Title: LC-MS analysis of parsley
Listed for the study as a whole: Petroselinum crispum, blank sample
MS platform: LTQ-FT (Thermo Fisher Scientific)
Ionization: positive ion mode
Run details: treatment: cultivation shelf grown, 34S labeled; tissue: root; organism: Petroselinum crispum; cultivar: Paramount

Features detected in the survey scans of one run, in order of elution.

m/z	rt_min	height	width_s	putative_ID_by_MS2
614.3341	70.03	1.9e5	7
1127.6374	70.03	1.7e5	19
552.9022	70.03	1.7e5	11
1122.3587	70.03	1.7e5	17
552.9086	70.03	1.4e5	7
550.2584	70.06	7.2e6	17
548.3165	70.06	1.7e5	16
556.2465	70.06	1.4e5	11
552.2525	70.08	1.4e8	17	C28H32F2N7O3+
1103.5040	70.08	4.9e6	14
1104.0073	70.08	5.3e5	14
477.2227	70.08	5.0e5	17
551.2563	70.08	3.6e5	16
320.1847	70.08	1.9e5	17
277.1425	70.08	1.7e5	14
423.2120	70.10	4.9e5	17
519.2122	70.10	3.2e5	17
691.1008	70.10	3.1e5	14
843.0970	70.10	2.8e5	17
562.9526	70.10	2.6e5	17
614.3266	70.10	2.4e5	17
1124.1129	70.10	2.2e5	19
691.1156	70.10	2.2e5	19
1120.6112	70.10	2.1e5	16
552.8935	70.10	2.1e5	14
789.8255	70.10	2.1e5	14
1105.7359	70.10	1.5e5	17
502.6328	70.10	1.5e5	13
846.0723	70.10	1.3e5	19
552.2396	70.13	3.7e6	17
1101.5095	70.13	6.5e5	14
614.3138	70.13	4.0e5	10
552.8842	70.13	3.8e5	14
517.7174	70.13	3.2e5	17
964.8261	70.13	3.0e5	17
516.9732	70.13	2.7e5	17
962.2448	70.13	2.6e5	19
614.7409	70.13	2.4e5	17
560.3217	70.13	2.4e5	16
502.6216	70.13	2.4e5	10
562.0729	70.13	2.4e5	17
750.2050	70.13	2.3e5	17
747.0882	70.13	2.3e5	17
405.2013	70.13	2.2e5	11
1103.0087	70.13	2.2e5	11
967.4212	70.13	2.1e5	19
677.0228	70.13	2.0e5	17
959.6775	70.13	2.0e5	19
1382.1553	70.13	1.9e5	13
561.1959	70.13	1.9e5	19
675.7507	70.13	1.9e5	17
394.9192	70.13	1.9e5	6
612.6466	70.13	1.9e5	17
748.6433	70.13	1.7e5	17
518.4636	70.13	1.7e5	17
673.2210	70.13	1.7e5	17
481.1343	70.13	1.7e5	17
610.5666	70.13	1.6e5	16
563.8352	70.13	1.6e5	17
368.5934	70.13	1.5e5	16
847.0685	70.13	1.5e5	17
425.2982	70.13	1.4e5	16
483.7226	70.13	1.3e5	16
614.3023	70.17	2.0e5	25
552.8731	70.17	1.7e5	10
1115.4687	70.22	2.2e5	17
391.2593	70.22	1.6e5	6
564.2182	70.34	4.0e5	18
650.3274	70.45	2.8e5	15
389.2426	71.17	3.8e6	15
247.0600	71.17	2.0e5	21
598.2587	71.40	2.2e5	28
495.2318	71.43	7.5e5	15
217.0494	71.45	2.3e5	20
217.0495	71.55	2.1e5	11
677.3737	71.64	2.2e5	14
579.2544	71.85	1.5e5	18
390.2271	72.02	3.4e5	16
425.1359	72.32	1.4e5	27
387.1798	72.35	3.9e5	20
811.3085	72.35	1.9e5	22
790.3786	72.38	2.6e5	18
404.2064	72.38	1.7e5	20
407.2536	72.63	2.2e5	16
610.2952	72.85	2.1e5	17
253.0824	73.08	2.7e5	27
964.8264	73.08	1.3e5	25
517.7171	73.11	1.4e5	27
519.2122	73.11	1.3e5	28
253.0855	73.14	7.2e6	27
691.0929	73.14	1.3e5	8
505.1639	73.16	3.6e5	21
614.3087	73.22	1.5e5	11
403.2223	73.32	2.5e5	19
366.1893	74.07	1.0e6	18
407.2537	74.12	1.4e5	20
939.3217	74.53	2.7e5	17
717.4584	74.74	1.9e5	15
359.2323	74.77	1.3e6	19
739.4397	74.77	2.3e5	19
317.1016	75.05	8.9e5	21
449.2166	75.13	3.4e5	23
700.3423	75.13	2.8e5	22
287.0910	75.27	1.6e6	21
746.2804	75.43	1.9e5	20
517.1854	75.46	2.0e5	17
535.1958	75.49	3.6e5	17
939.3220	75.69	2.3e5	16
679.3884	75.90	1.4e6	17
696.4160	75.90	4.0e5	19
661.3791	75.90	3.7e5	17
499.3265	75.90	1.3e5	19
452.2279	76.19	2.2e5	24
417.1900	76.24	2.1e6	20
435.2009	76.24	9.1e5	20
833.3745	76.24	3.2e5	15
886.4220	76.24	3.0e5	19
399.1801	76.24	2.3e5	19
815.3641	76.24	1.5e5	15
939.3228	76.27	2.5e5	19
1113.4496	76.32	1.3e5	14
591.2224	76.35	1.4e5	18
715.2747	76.38	3.3e5	16
967.3361	76.92	1.5e5	21
962.3807	76.92	1.3e5	15
419.2540	78.08	2.4e5	26
627.2212	78.20	2.1e6	18
1104.5101	78.22	2.8e5	15
337.2737	78.22	2.6e5	13
478.2918	78.25	4.9e6	18
955.5806	78.25	2.4e5	16
359.2329	78.32	2.4e5	22
937.3065	78.52	2.3e5	16
403.2222	78.92	6.9e5	18
655.3895	79.04	1.9e5	19
1060.4572	79.52	6.7e5	16
478.2919	79.57	1.5e6	20
1039.6729	81.48	1.2e6	19
520.3385	81.51	1.1e7	26
856.4235	81.51	1.3e5	19
939.3216	82.31	3.1e5	22
203.0337	82.54	2.3e5	18
271.0963	82.56	5.2e5	26
203.0338	82.63	2.0e5	12
373.2481	82.81	1.2e6	18
826.4094	83.01	1.5e6	15
520.3385	83.08	4.6e6	25
1039.6746	83.16	1.6e5	17
939.3226	83.38	2.0e5	16
454.2920	83.70	1.1e6	22
522.2821	84.20	5.0e5	28	C24H45NO9P+
337.2735	84.26	1.6e5	50
449.2660	84.32	2.7e5	83
793.5125	84.57	1.3e5	25
345.2531	84.60	1.1e6	20
689.4997	84.60	2.6e5	18
337.2736	84.76	1.3e5	26
343.2373	85.19	4.4e6	21
685.4679	85.19	1.1e6	19
791.4966	85.19	3.4e5	28
233.0443	85.92	1.3e6	14
749.3655	85.92	1.3e5	27
601.2063	85.94	2.9e5	19
620.1798	85.97	2.3e5	17
301.1066	86.02	2.2e6	23
628.1656	86.02	1.4e5	20
233.0443	86.04	1.3e6	16
1044.4638	86.73	6.1e5	24
552.9232	86.85	1.5e5	8
272.0996	86.87	1.7e5	13
560.1590	86.89	1.6e5	24
614.3200	86.89	1.4e5	12
244.0603	86.91	4.1e5	20
204.0370	86.91	1.6e5	19
203.0338	86.96	1.2e6	23
284.2007	86.96	3.3e5	9
504.3554	86.96	2.2e5	28
271.0964	86.98	1.3e6	23
614.3540	86.98	3.0e5	11
552.9199	86.98	2.5e5	5
730.5193	86.98	2.4e5	23
953.6732	86.98	2.3e5	21
843.0971	86.98	2.2e5	25
1127.6387	86.98	1.7e5	24
203.0331	87.00	6.7e5	19
244.0605	87.00	4.3e5	16
614.3483	87.00	3.2e5	15
517.7171	87.00	2.9e5	27
519.2123	87.00	2.8e5	27
691.1391	87.00	2.7e5	9
964.8267	87.00	2.6e5	30
516.9728	87.00	2.2e5	28
1229.8551	87.00	2.2e5	17
1120.6094	87.00	2.2e5	23
962.2447	87.00	2.2e5	30
860.5703	87.00	2.1e5	20
1124.1127	87.00	2.1e5	23
614.7414	87.00	2.0e5	25
567.3946	87.00	1.8e5	19
673.2207	87.00	1.7e5	25
